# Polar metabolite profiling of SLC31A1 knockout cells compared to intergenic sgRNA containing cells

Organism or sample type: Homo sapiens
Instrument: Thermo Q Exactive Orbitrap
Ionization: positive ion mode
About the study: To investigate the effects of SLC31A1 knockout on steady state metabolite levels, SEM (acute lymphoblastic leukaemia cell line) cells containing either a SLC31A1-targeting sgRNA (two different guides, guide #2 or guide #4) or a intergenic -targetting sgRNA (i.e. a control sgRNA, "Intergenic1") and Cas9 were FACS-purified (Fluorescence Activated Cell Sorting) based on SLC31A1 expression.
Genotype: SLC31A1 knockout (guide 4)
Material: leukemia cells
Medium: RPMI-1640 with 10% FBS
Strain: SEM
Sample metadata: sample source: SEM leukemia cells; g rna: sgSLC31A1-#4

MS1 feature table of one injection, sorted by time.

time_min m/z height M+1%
4.09 264.107 4.4e5 -
4.09 138.066 2.6e5 -
4.11 180.087 1.2e6 -
4.11 151.087 5.1e5 -
4.11 189.123 5.1e5 -
4.11 172.097 4.4e5 -
4.11 304.102 2.8e5 -
4.11 257.149 2.5e5 -
4.13 172.060 7.1e5 -
4.13 156.077 4.0e5 -
4.15 229.082 6.2e5 -
4.15 175.108 4.5e5 -
4.17 336.023 5.7e5 -
4.17 843.946 5.1e5 -
4.17 214.119 3.1e5 -
4.19 185.044 2.0e6 13
4.19 301.103 3.8e5 -
4.23 203.103 1.7e6 -
4.23 841.947 1.5e6 50
4.23 314.087 1.0e6 17
4.23 175.071 5.7e5 -
4.23 173.044 5.4e5 -
4.23 247.082 4.4e5 -
4.23 204.058 3.5e5 -
4.23 143.027 3.5e5 -
4.23 316.102 3.1e5 -
4.23 109.052 3.0e5 -
4.25 262.092 8.0e5 -
4.25 98.071 7.1e5 -
4.26 228.098 3.5e5 -
4.26 161.038 2.6e5 -
4.26 217.105 2.4e5 -
4.28 143.028 3.1e5 -
4.30 337.031 4.3e5 -
4.32 107.060 1.2e6 -
4.32 143.072 6.6e5 -
4.32 272.113 4.7e5 -
4.32 143.099 4.2e5 -
4.34 143.126 1.7e6 -
4.34 143.074 1.4e6 -
4.34 143.091 9.7e5 -
4.34 126.068 2.3e5 -
4.34 187.053 2.2e5 -
4.36 134.081 6.8e5 -
4.36 266.050 2.9e5 -
4.36 90.108 2.2e5 -
4.38 202.071 1.5e6 -
4.38 112.039 1.4e6 -
4.38 221.059 1.2e6 -
4.38 94.052 4.4e5 -
4.40 179.081 1.3e6 -
4.42 197.092 2.1e6 -
4.42 220.081 1.5e6 12
4.42 143.128 1.4e6 -
4.42 143.037 1.4e6 -
4.42 130.050 1.2e6 -
4.42 238.092 6.4e5 -
4.42 84.044 3.4e5 -
4.42 319.076 3.0e5 -
4.42 298.120 2.2e5 -
4.42 112.063 2.2e5 -
4.44 129.066 1.8e6 -
4.44 241.099 4.1e5 -
4.44 80.049 2.5e5 -
4.46 187.071 7.5e5 -
4.46 259.045 3.6e5 -
4.46 90.108 3.0e5 -
4.46 143.065 2.6e5 -
4.46 133.076 2.2e5 -
4.47 299.123 4.2e5 -
4.47 194.092 2.8e5 -
4.49 117.085 1.5e6 -
4.49 73.076 1.3e6 -
4.49 101.071 9.9e5 -
4.49 97.076 8.3e5 -
4.49 112.087 7.4e5 -
4.49 184.108 6.8e5 -
4.49 140.082 6.4e5 -
4.49 137.082 5.6e5 -
4.49 136.087 4.8e5 -
4.49 399.082 3.6e5 -
4.49 170.092 2.3e5 -
4.51 294.113 6.7e5 -
4.51 156.077 2.6e5 -
4.53 233.092 7.1e5 -
4.53 319.020 3.0e5 -
4.57 218.138 3.7e5 -
4.57 457.200 2.9e5 -
4.59 89.997 1.2e6 -
4.61 191.081 6.3e5 -
4.61 82.052 3.8e5 -
4.61 130.063 2.6e5 -
4.63 246.097 1.9e6 15
4.63 122.060 5.9e5 -
4.65 217.082 9.5e5 -
4.65 199.071 8.2e5 -
4.67 244.081 8.8e5 -
4.67 491.982 6.4e5 -
4.67 242.066 5.2e5 -
4.67 205.064 3.7e5 -
